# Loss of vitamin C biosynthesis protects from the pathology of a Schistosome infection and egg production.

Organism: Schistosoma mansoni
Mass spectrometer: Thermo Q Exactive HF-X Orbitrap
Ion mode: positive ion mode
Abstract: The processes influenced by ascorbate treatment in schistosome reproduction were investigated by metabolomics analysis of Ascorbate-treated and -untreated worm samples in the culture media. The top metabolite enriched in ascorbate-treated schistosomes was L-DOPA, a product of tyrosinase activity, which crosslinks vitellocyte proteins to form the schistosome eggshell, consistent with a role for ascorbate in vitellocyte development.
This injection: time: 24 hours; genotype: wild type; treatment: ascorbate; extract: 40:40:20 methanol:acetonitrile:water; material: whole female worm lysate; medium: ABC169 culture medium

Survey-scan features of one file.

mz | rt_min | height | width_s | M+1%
570.354 | 2.69 | 3.0e6 | 7 | 29
568.337 | 2.69 | 2.8e6 | 6 | 31
496.339 | 2.71 | 3.2e8 | 5 | 25
123.055 | 2.71 | 2.7e8 | 6 | 4
343.295 | 2.71 | 1.1e8 | 5 | 13
240.232 | 2.71 | 7.4e7 | 5 | 9
202.180 | 2.71 | 1.7e7 | 12 | 10
482.359 | 2.71 | 1.4e7 | 5 | 22
520.338 | 2.71 | 1.0e7 | 6 | 23
83.060 | 2.71 | 8.8e6 | 18 | -
466.328 | 2.71 | 7.2e6 | 6 | 22
510.353 | 2.71 | 7.0e6 | 6 | 28
464.312 | 2.71 | 5.7e6 | 6 | -
508.338 | 2.71 | 5.2e6 | 6 | 31
494.323 | 2.71 | 4.8e6 | 5 | 14
510.391 | 2.71 | 4.7e6 | 6 | 25
184.073 | 2.71 | 4.4e6 | 6 | -
460.373 | 2.71 | 3.9e6 | 5 | -
991.669 | 2.71 | 3.9e6 | 3 | 54
468.307 | 2.71 | 3.7e6 | 5 | 29
613.417 | 2.71 | 3.1e6 | 5 | 28
518.321 | 2.71 | 2.9e6 | 5 | -
438.296 | 2.73 | 1.8e7 | 5 | 20
482.323 | 2.73 | 1.5e7 | 5 | 29
328.138 | 2.73 | 3.1e6 | 7 | -
118.086 | 2.76 | 7.0e8 | 10 | 5
235.119 | 2.78 | 5.2e7 | 5 | 8
118.086 | 2.80 | 5.2e8 | 5 | 7
235.119 | 2.82 | 5.4e7 | 6 | 7
156.042 | 2.86 | 4.1e6 | 8 | 5
79.990 | 2.86 | 3.6e6 | 16 | -
118.110 | 2.86 | 3.5e6 | 10 | -
118.086 | 2.90 | 4.6e8 | 5 | -
166.086 | 2.93 | 6.9e6 | 12 | -
118.086 | 3.07 | 9.0e8 | 12 | 4
212.095 | 3.07 | 2.2e7 | 33 | -
214.252 | 3.07 | 3.3e6 | 17 | -
178.122 | 3.07 | 3.3e6 | 24 | -
118.086 | 3.12 | 9.1e8 | 9 | 4
119.089 | 3.12 | 5.0e7 | 10 | -
140.068 | 3.12 | 9.9e6 | 17 | -
166.086 | 3.12 | 6.9e6 | 16 | -
127.123 | 3.12 | 3.3e6 | 10 | -
118.083 | 3.18 | 4.6e6 | 9 | -
118.086 | 3.25 | 8.1e8 | 6 | 5
186.221 | 3.25 | 5.3e6 | 13 | 10
79.990 | 3.29 | 3.3e6 | 7 | -
74.096 | 3.29 | 3.2e6 | 22 | -
127.123 | 3.31 | 6.0e6 | 5 | -
132.101 | 3.31 | 3.4e6 | 9 | -
118.086 | 3.33 | 8.5e8 | 13 | 0
332.331 | 3.33 | 4.6e7 | 23 | 16
235.165 | 3.33 | 3.8e7 | 26 | -
284.331 | 3.41 | 2.7e8 | 16 | 19
583.322 | 3.41 | 3.6e6 | 23 | 29
244.263 | 3.43 | 5.3e6 | 14 | 11
118.110 | 3.43 | 3.7e6 | 6 | -
341.304 | 3.43 | 2.9e6 | 32 | -
304.300 | 3.44 | 1.8e8 | 17 | 18
156.042 | 3.44 | 9.6e6 | 21 | 3
118.086 | 3.46 | 5.8e8 | 8 | -
202.180 | 3.54 | 1.1e7 | 11 | -
118.086 | 3.58 | 3.2e8 | 5 | -
118.086 | 3.62 | 4.1e8 | 7 | -
118.086 | 3.71 | 6.0e8 | 7 | 5
202.180 | 3.71 | 9.9e7 | 11 | 9
140.068 | 3.71 | 1.6e7 | 7 | -
83.060 | 3.71 | 1.0e7 | 7 | -
74.096 | 3.73 | 4.0e6 | 5 | -
86.096 | 3.73 | 2.8e6 | 6 | -
118.062 | 3.77 | 3.0e6 | 13 | -
118.086 | 3.83 | 5.6e8 | 9 | 5
140.068 | 3.83 | 1.8e7 | 8 | -
118.086 | 3.90 | 5.2e8 | 5 | -
150.112 | 3.90 | 1.4e7 | 3 | 5
118.086 | 3.94 | 6.9e8 | 8 | -
118.086 | 3.96 | 6.5e8 | 5 | -
369.383 | 3.98 | 3.3e6 | 10 | 27
118.110 | 4.02 | 3.5e6 | 7 | -
206.117 | 4.08 | 6.8e6 | 16 | -
118.063 | 4.08 | 3.8e6 | 6 | -
268.103 | 4.13 | 4.8e6 | 22 | 7
118.086 | 4.15 | 6.4e8 | 6 | 0
156.042 | 4.17 | 1.9e7 | 15 | -
134.117 | 4.17 | 1.1e7 | 9 | 3
83.060 | 4.17 | 9.5e6 | 11 | -
176.139 | 4.17 | 4.9e6 | 5 | -
251.196 | 4.17 | 3.4e6 | 7 | -
118.086 | 4.19 | 8.5e8 | 23 | 0
119.089 | 4.19 | 4.5e7 | 17 | -
118.109 | 4.23 | 3.5e6 | 8 | -
140.068 | 4.25 | 3.0e7 | 23 | -
83.060 | 4.25 | 6.2e6 | 8 | -
114.066 | 4.25 | 5.8e6 | 18 | -
118.062 | 4.25 | 5.5e6 | 9 | -
118.111 | 4.25 | 3.4e6 | 6 | -
74.096 | 4.32 | 4.9e6 | 8 | -
118.062 | 4.36 | 3.3e6 | 5 | -
118.086 | 4.42 | 9.7e8 | 5 | -
284.331 | 4.42 | 6.9e6 | 15 | 16
